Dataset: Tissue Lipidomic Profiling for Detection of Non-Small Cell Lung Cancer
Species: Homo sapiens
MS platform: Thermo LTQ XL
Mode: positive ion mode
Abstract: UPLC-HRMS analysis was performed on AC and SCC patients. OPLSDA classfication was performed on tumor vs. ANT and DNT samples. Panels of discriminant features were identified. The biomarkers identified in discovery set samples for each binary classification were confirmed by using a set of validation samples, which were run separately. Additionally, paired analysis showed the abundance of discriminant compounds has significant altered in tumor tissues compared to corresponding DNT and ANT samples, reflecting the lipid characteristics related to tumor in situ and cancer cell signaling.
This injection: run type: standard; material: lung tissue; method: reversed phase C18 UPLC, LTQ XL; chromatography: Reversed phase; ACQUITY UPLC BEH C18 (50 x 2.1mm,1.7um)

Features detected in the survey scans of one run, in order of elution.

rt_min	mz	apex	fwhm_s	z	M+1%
0.13	84.0798	3.2e5	15	-	-
0.13	121.1214	1.5e5	10	-	-
0.13	186.0433	3.0e4	12	-	-
0.17	102.1268	3.0e5	10	-	-
0.17	102.0905	2.0e5	15	-	-
0.21	59.0595	6.5e4	24	-	-
0.25	102.1267	3.4e5	15	-	-
0.25	121.1213	1.6e5	10	-	-
0.41	79.0203	1.4e5	10	-	-
0.45	64.0149	1.6e5	17	-	-
0.45	385.3489	8.9e4	17	1	4
0.45	328.2824	3.8e4	19	-	-
0.45	338.3391	1.5e4	22	1	19
0.49	84.0798	4.2e5	31	-	-
0.49	102.1268	3.7e5	24	-	-
0.49	430.4058	7.2e4	17	1	7
0.53	102.0904	2.6e5	38	-	-
0.57	64.0149	1.1e6	14	1	2
0.57	121.1213	3.1e5	18	1	3
0.57	79.0203	1.4e5	24	-	-
0.57	162.1115	1.1e5	9	-	-
0.57	80.9469	1.0e5	9	-	-
0.57	103.1107	6.4e4	12	-	-
0.57	106.0852	5.8e4	7	-	-
0.57	204.1219	4.8e4	7	-	-
0.57	139.0492	3.3e4	12	-	-
0.57	406.3258	2.4e4	9	1	20
0.57	300.1994	2.3e4	9	-	-
0.57	116.0695	2.2e4	9	-	-
0.57	82.9439	2.2e4	7	-	-
0.57	121.9732	1.7e4	12	-	-
0.57	256.1736	1.5e4	16	-	-
0.61	218.2107	7.2e5	9	-	-
0.61	246.2421	6.1e5	12	1	4
0.61	90.9756	1.1e5	9	-	-
0.61	79.9887	9.7e4	11	-	-
0.61	105.0412	6.1e4	9	-	-
0.61	262.2360	3.8e4	9	-	-
0.61	244.1891	3.1e4	9	-	-
0.65	453.1656	1.4e6	7	1	9
0.65	64.0149	1.3e6	9	1	1
0.65	437.1914	7.2e5	7	1	8
0.65	59.0595	3.9e5	16	-	-
0.65	61.0639	6.7e4	28	-	-
0.65	450.3746	6.3e4	9	-	-
0.65	432.2199	5.0e4	11	1	24
0.65	146.1641	2.0e4	11	-	-
0.65	432.2792	1.4e4	14	-	-
0.65	406.3307	1.4e4	18	-	-
0.69	432.2367	1.3e7	11	1	26
0.69	318.2990	7.2e6	11	1	17
0.69	460.2676	5.4e6	11	1	26
0.69	415.2103	3.3e6	9	1	16
0.69	362.3253	1.8e6	9	1	8
0.69	406.3509	3.9e5	9	1	10
0.69	51.1414	2.8e5	11	-	-
0.69	458.2312	1.6e5	11	1	15
0.69	274.2584	3.6e4	7	-	-
0.69	274.2836	2.9e4	9	-	-
0.69	283.7357	2.7e4	16	-	-
0.69	199.3010	2.6e4	11	-	-
0.69	273.4881	2.5e4	9	-	-
0.69	450.3814	2.2e4	11	-	-
0.69	274.2887	2.2e4	9	-	-
0.69	108.0602	2.1e4	9	-	-
0.69	494.3992	2.0e4	9	-	-
0.69	441.2032	1.9e4	11	-	-
0.69	374.3040	1.8e4	9	-	-
0.69	797.1962	1.7e4	14	-	-
0.69	485.2717	1.3e4	14	-	-
0.72	274.2734	1.1e7	11	1	17
0.72	59.0595	4.3e5	7	-	-
0.72	486.2619	1.8e5	16	1	15
0.72	290.2671	7.1e4	16	1	12
0.72	51.2529	5.9e4	11	-	-
0.72	230.2463	5.8e4	9	-	-
0.72	459.2333	3.8e4	11	1	35
0.72	318.2792	3.2e4	14	-	-
0.72	485.2640	3.2e4	14	-	-
0.72	460.2516	3.0e4	11	-	-
0.72	457.2338	2.8e4	11	-	-
0.72	488.2951	2.8e4	11	1	39
0.72	318.2826	2.7e4	11	-	-
0.72	344.2936	1.9e4	11	-	-
0.72	362.3094	1.8e4	16	-	-
0.72	432.2745	1.7e4	14	1	42
0.72	68.5687	1.7e4	9	-	-
0.72	199.3046	1.4e4	16	-	-
0.80	84.0798	4.2e5	18	-	-
0.80	346.3299	2.1e5	7	1	8
0.80	272.2571	1.9e4	7	-	-
0.80	197.3826	1.6e4	11	-	-
0.84	302.3043	1.3e6	9	1	14
0.84	64.0149	2.5e5	9	-	-
0.84	258.2775	1.7e4	7	-	-
0.91	384.3457	4.4e5	14	1	10
0.91	374.3613	3.6e5	7	1	5
0.91	429.4033	3.4e5	13	1	10
0.95	330.3352	1.5e6	9	1	17
0.95	530.3445	5.9e5	6	1	19
0.95	64.0148	2.1e5	11	-	-
0.95	103.1106	5.8e4	31	-	-
0.95	436.3381	1.5e4	14	-	-
0.99	654.3288	9.5e5	5	1	19
0.99	502.3133	8.2e5	6	1	19
0.99	84.0798	4.4e5	15	-	-
0.99	102.1267	3.1e5	25	-	-
0.99	682.3588	2.3e5	5	1	26
0.99	356.3502	2.0e5	8	1	10
0.99	79.0202	1.3e5	22	-	-
0.99	485.2858	4.4e4	8	-	-
0.99	286.3084	2.3e4	6	-	-
0.99	528.3074	2.0e4	6	-	-
0.99	197.3885	1.9e4	8	-	-
0.99	415.3857	1.6e4	9	-	-
0.99	482.3203	1.6e4	10	-	-
0.99	637.2982	1.5e4	6	-	-
0.99	338.3390	1.4e4	27	-	-
1.02	59.0595	6.3e5	9	1	1
1.02	352.3179	3.6e4	8	-	-
1.02	336.3234	2.7e4	5	-	-
1.02	199.2951	2.2e4	15	-	-
1.02	397.3752	1.4e4	12	-	-
1.04	478.3257	2.1e4	5	-	-
1.06	496.3372	3.4e7	8	1	27
1.06	55.1492	2.0e6	5	-	-
1.06	102.0903	2.9e5	22	-	-
1.06	518.3171	2.5e5	8	1	19
1.06	991.6649	9.3e4	5	1	67
1.06	522.3306	6.9e4	9	1	21
1.06	55.3721	6.4e4	7	-	-
1.06	78.0903	6.3e4	7	-	-
1.06	283.7357	5.4e4	9	-	-
1.06	124.0856	4.5e4	8	-	-
1.06	199.2926	3.1e4	9	-	-
1.06	497.3712	1.8e4	7	-	-
1.06	70.9344	1.8e4	9	-	-
1.06	429.8112	1.7e4	11	-	-
1.06	534.2909	1.6e4	7	-	-
1.06	515.3082	1.6e4	7	-	-
1.08	55.1493	1.8e6	10	-	-
1.08	478.3185	2.6e4	7	-	-
1.08	199.2973	1.6e4	23	-	-
1.08	797.1772	1.6e4	16	-	-
1.08	521.3342	1.6e4	15	-	-
1.08	479.3261	1.4e4	10	-	-
1.08	967.0695	1.4e4	20	-	-
1.10	55.1493	1.4e6	7	-	-
1.10	59.0594	6.2e5	11	-	-
1.10	496.3032	5.9e4	7	-	-
1.10	496.3827	4.3e4	9	-	-
1.10	88.1109	1.4e4	20	-	-
1.15	402.3913	1.3e5	7	1	19
1.18	358.3664	1.1e6	8	1	17
1.18	429.4029	2.5e5	13	-	-
1.24	102.1267	3.3e5	6	-	-
1.24	121.1213	2.4e5	11	-	-
1.24	102.0904	2.4e5	7	-	-
1.24	354.3341	4.3e4	9	1	14
1.24	399.3914	3.4e4	9	-	-
1.24	284.3293	1.6e4	9	-	-
1.28	270.3139	3.1e4	7	1	8
1.32	84.0798	3.8e5	23	-	-
1.32	102.1267	3.3e5	7	-	-
1.36	88.0746	3.4e4	36	-	-
1.36	167.0117	3.2e4	14	-	-
1.36	151.0953	2.8e4	39	-	-
1.36	116.1422	1.5e4	24	-	-
1.40	431.3826	4.1e5	10	1	2
1.40	102.1267	3.3e5	19	-	-
1.40	228.1948	2.0e5	14	1	4
1.40	432.3845	3.6e4	10	-	-
1.44	64.0148	3.7e5	16	-	-
1.44	529.5249	2.4e4	9	1	26
1.44	197.3859	1.5e4	12	-	-
1.48	686.5716	1.3e6	9	1	36
1.48	714.6029	9.0e5	12	1	30
1.48	84.0798	3.8e5	12	-	-
1.48	102.0903	2.5e5	9	-	-
1.48	685.5735	1.8e5	7	-	-
1.48	138.0540	1.4e5	14	-	-
1.48	691.5251	1.3e5	7	-	-
1.48	713.6042	8.6e4	12	-	-
1.48	244.1895	7.6e4	16	1	8
1.48	448.3404	6.0e4	9	-	-
1.48	476.3711	3.9e4	14	1	19
1.48	447.3439	1.6e4	7	-	-
1.48	105.0412	1.3e4	12	-	-
1.52	64.0149	3.6e5	21	-	-
1.52	59.0595	2.9e5	12	1	1
1.52	79.0202	1.4e5	26	-	-
1.52	402.3352	1.6e4	12	-	-
1.52	415.2331	1.5e4	12	-	-
1.56	102.1267	2.6e5	16	-	-
1.56	132.1009	8.1e4	36	-	-
1.60	429.4033	2.8e5	17	1	10
1.60	102.0904	2.4e5	31	-	-
1.68	138.0540	1.3e5	10	-	-
1.72	84.0798	3.3e5	17	-	-
1.76	121.1213	1.8e5	7	-	-
1.76	467.4529	4.1e4	10	1	23
1.80	186.0425	3.3e4	46	-	-
1.80	324.2144	1.6e4	41	-	-
1.84	64.0149	1.7e5	10	-	-
1.84	121.1213	1.7e5	19	-	-
1.88	79.0203	1.3e5	7	-	-
1.88	132.1010	9.0e4	19	-	-
1.88	88.0746	4.0e4	70	-	-
1.88	103.1106	3.9e4	79	-	-
1.88	111.0905	2.1e4	31	-	-
1.92	84.0798	3.1e5	10	-	-
1.92	64.0149	1.6e5	12	-	-
1.92	90.0903	5.1e4	58	-	-
2.00	100.1110	3.9e4	36	-	-
2.04	102.1267	3.3e5	36	-	-
2.04	84.0798	3.3e5	22	-	-
2.04	121.1214	1.6e5	15	-	-
2.04	64.0149	1.5e5	17	-	-
2.08	144.9810	1.4e4	111	-	-
2.12	391.2819	6.5e4	29	-	-
2.12	638.3319	5.2e4	12	1	22
2.12	436.3388	4.3e4	12	1	6
2.16	64.0148	3.0e5	17	-	-
2.16	666.3643	7.1e4	14	1	24
2.16	90.0903	4.6e4	17	-	-
2.20	151.0954	3.3e4	33	-	-
2.28	84.0798	3.5e5	26	-	-
2.28	78.0903	1.4e4	17	-	-
2.32	742.6342	6.9e5	9	1	31
2.32	770.6654	6.9e5	9	1	32
2.32	64.0148	3.2e5	14	1	1
2.32	59.0594	2.7e5	12	1	2
2.32	79.0202	1.4e5	9	-	-
2.32	138.0540	1.3e5	21	-	-
2.32	132.1009	8.2e4	19	-	-
2.32	769.6664	7.6e4	9	-	-
2.32	741.6350	6.9e4	9	-	-
2.32	476.3711	4.3e4	9	1	24
2.32	747.5861	4.0e4	9	1	37
2.32	85.6307	3.3e4	9	-	-
2.32	430.3659	1.5e4	12	-	-
2.32	746.5893	1.4e4	12	-	-
2.36	84.0798	3.4e5	9	-	-
2.36	504.4021	4.0e4	14	1	21
2.39	102.1267	3.1e5	26	-	-
2.39	64.0148	2.7e5	19	1	1
2.39	74.0954	1.8e4	226	-	-
2.43	90.0903	5.2e4	12	-	-
2.47	84.0798	3.2e5	12	-	-
2.47	79.0203	1.3e5	10	-	-
2.51	151.0954	3.2e4	78	1	4
2.55	102.1268	3.0e5	12	-	-
2.55	102.0904	2.0e5	12	-	-
2.60	121.1214	1.4e5	17	-	-
2.60	79.0203	1.2e5	7	-	-
2.60	167.0118	5.0e4	109	-	-
2.64	84.0798	3.2e5	32	-	-
2.64	138.0541	1.3e5	15	-	-
2.68	102.1267	3.2e5	27	-	-
2.72	79.0203	1.3e5	12	-	-
2.72	152.0694	1.6e4	48	-	-
2.76	138.0542	1.2e5	17	-	-
2.80	132.1010	8.7e4	27	-	-
2.84	90.0903	5.2e4	19	-	-
2.84	495.4832	1.5e4	12	1	27
2.88	121.1214	1.7e5	44	-	-
2.88	79.0203	1.4e5	17	-	-
2.96	102.1267	3.1e5	17	-	-
3.00	102.0904	2.0e5	27	-	-
3.00	64.0149	1.6e5	15	-	-
3.00	168.1220	4.5e4	220	-	-
3.16	84.0798	3.2e5	27	-	-
3.16	102.1268	3.1e5	24	-	-
3.16	102.0904	2.1e5	12	-	-
3.16	90.0903	4.8e4	22	-	-
3.24	102.1268	3.1e5	10	-	-
3.24	102.0905	1.9e5	12	-	-
3.24	59.0595	5.8e4	15	-	-
3.28	338.3403	1.6e5	12	1	2
3.28	100.1110	3.8e4	94	-	-
3.28	675.6713	3.2e4	12	1	27
3.28	339.3423	1.5e4	12	-	-
3.32	64.0149	1.7e5	12	-	-
3.32	90.0903	4.5e4	10	-	-
3.32	383.3969	2.0e4	15	1	18
3.36	132.1010	8.3e4	36	-	-
3.36	61.0639	4.0e4	27	-	-
3.40	138.0542	1.2e5	17	-	-
3.40	123.0906	2.7e4	176	-	-
3.44	64.0149	1.7e5	12	-	-
3.44	111.0906	2.1e4	135	-	-
3.48	79.0203	1.3e5	17	-	-
3.48	138.0541	1.3e5	29	-	-
3.48	59.0595	7.8e4	22	-	-
3.52	103.1106	3.8e4	36	-	-
3.56	84.0798	3.3e5	29	-	-
3.56	121.1214	1.7e5	31	-	-
3.56	88.0747	3.6e4	17	-	-
3.60	102.1268	3.1e5	15	-	-
3.64	84.0798	3.2e5	15	-	-
3.73	102.1268	3.2e5	17	-	-
3.73	88.0746	3.5e4	19	-	-
3.77	121.1214	1.7e5	17	-	-
3.77	79.0203	1.4e5	34	-	-
3.81	102.0904	2.2e5	29	-	-
3.93	84.0798	3.4e5	10	-	-
3.93	102.1268	3.2e5	10	-	-
3.93	64.0149	1.6e5	17	-	-
3.93	59.0595	7.3e4	10	-	-
3.93	195.1216	4.5e4	186	-	-
4.01	88.0747	3.7e4	41	-	-
4.05	121.1214	2.0e5	22	-	-
4.05	79.0203	1.4e5	19	1	1
4.17	84.0798	3.8e5	31	-	-
4.17	102.0905	2.3e5	10	-	-
4.21	64.0149	1.6e5	10	-	-
4.21	79.0203	1.4e5	14	-	-
4.25	59.0595	9.6e4	36	-	-
4.29	102.0904	2.5e5	24	-	-
4.29	698.4957	7.7e4	12	1	30
4.29	61.0639	5.3e4	51	-	-
4.29	123.0541	1.3e4	84	-	-
4.33	102.1267	3.6e5	29	-	-
4.33	64.0149	1.7e5	17	-	-
4.33	670.4644	9.6e4	12	1	28
4.41	138.0541	1.4e5	31	-	-
4.49	151.0954	2.9e4	70	-	-
4.53	84.0798	4.0e5	24	-	-
4.53	61.0639	5.2e4	12	-	-
4.57	102.1268	3.5e5	14	-	-
4.57	492.4022	2.6e5	12	1	13
4.57	121.1214	2.5e5	38	-	-
4.57	102.0905	2.3e5	10	-	-
4.57	447.3449	1.5e5	12	1	4
4.57	448.3460	1.6e4	12	1	13
4.61	84.0798	3.8e5	10	-	-
4.65	121.1214	2.6e5	12	-	-
4.65	102.0904	2.5e5	12	-	-
4.69	84.0798	4.0e5	14	-	-
4.69	512.5011	2.9e5	10	1	18
4.69	64.0149	1.6e5	26	-	-
4.69	59.0595	6.9e4	65	-	-
4.77	102.0905	2.4e5	12	-	-
4.81	61.0639	5.5e4	17	-	-
4.85	64.0149	1.6e5	12	-	-
4.85	103.1106	5.9e4	12	-	-
4.85	168.1224	3.3e4	12	-	-
4.89	102.1267	3.6e5	24	-	-
4.93	121.1214	2.6e5	7	-	-
4.97	84.0798	4.0e5	10	-	-
4.97	60.0435	2.4e4	200	-	-
5.01	118.0852	5.5e4	72	-	-
5.05	132.1010	8.4e4	14	-	-
5.05	61.0639	5.9e4	19	-	-
5.09	84.0798	4.2e5	14	-	-
5.09	102.0904	2.5e5	7	-	-
5.09	64.0149	1.7e5	27	-	-
5.13	102.1268	3.6e5	10	-	-
5.17	79.0203	1.4e5	43	-	-
5.21	84.0798	4.1e5	10	-	-
5.21	102.1267	3.6e5	17	-	-
5.21	121.1214	2.7e5	27	-	-
5.21	100.1110	3.3e4	29	-	-
5.29	84.0798	4.1e5	17	-	-
5.29	64.0149	1.6e5	17	-	-
5.29	138.0541	1.4e5	34	-	-
5.29	60.0435	2.3e4	12	-	-
5.33	102.0904	2.5e5	29	-	-
5.37	132.1010	8.0e4	22	-	-
5.41	102.1267	3.8e5	24	-	-
5.49	121.1214	2.7e5	19	-	-
5.57	79.0203	1.4e5	10	-	-
5.57	60.0435	2.4e4	70	-	-
5.57	90.9756	1.8e4	135	-	-
5.61	64.0149	1.7e5	39	-	-
5.61	116.1423	1.9e4	166	-	-
5.66	121.1214	2.7e5	12	-	-
5.66	698.4954	4.2e4	12	1	32
5.66	726.5253	2.8e4	12	1	38
5.70	102.0904	2.5e5	12	-	-
5.70	103.1107	6.6e4	70	1	4
5.70	59.0482	1.9e4	258	-	-
5.74	84.0798	4.0e5	22	-	-
5.78	121.1214	2.6e5	10	-	-
5.82	102.1267	3.7e5	43	-	-
5.82	195.1216	3.4e4	19	-	-
5.90	84.0798	4.1e5	10	-	-
5.90	121.1214	2.8e5	10	-	-
5.90	59.0595	7.4e4	12	-	-
5.94	79.0203	1.4e5	39	-	-
5.98	84.0798	4.3e5	19	1	4
5.98	138.0541	1.3e5	14	-	-
6.02	195.1222	1.9e4	10	-	-
6.06	466.5322	2.0e5	10	1	5
6.06	467.5339	2.3e4	12	1	14
6.10	132.1010	8.6e4	10	-	-
6.10	59.0595	7.3e4	29	-	-
6.10	61.0639	6.3e4	58	-	-
6.10	430.4089	1.6e4	22	-	-
6.14	121.1214	2.8e5	24	-	-
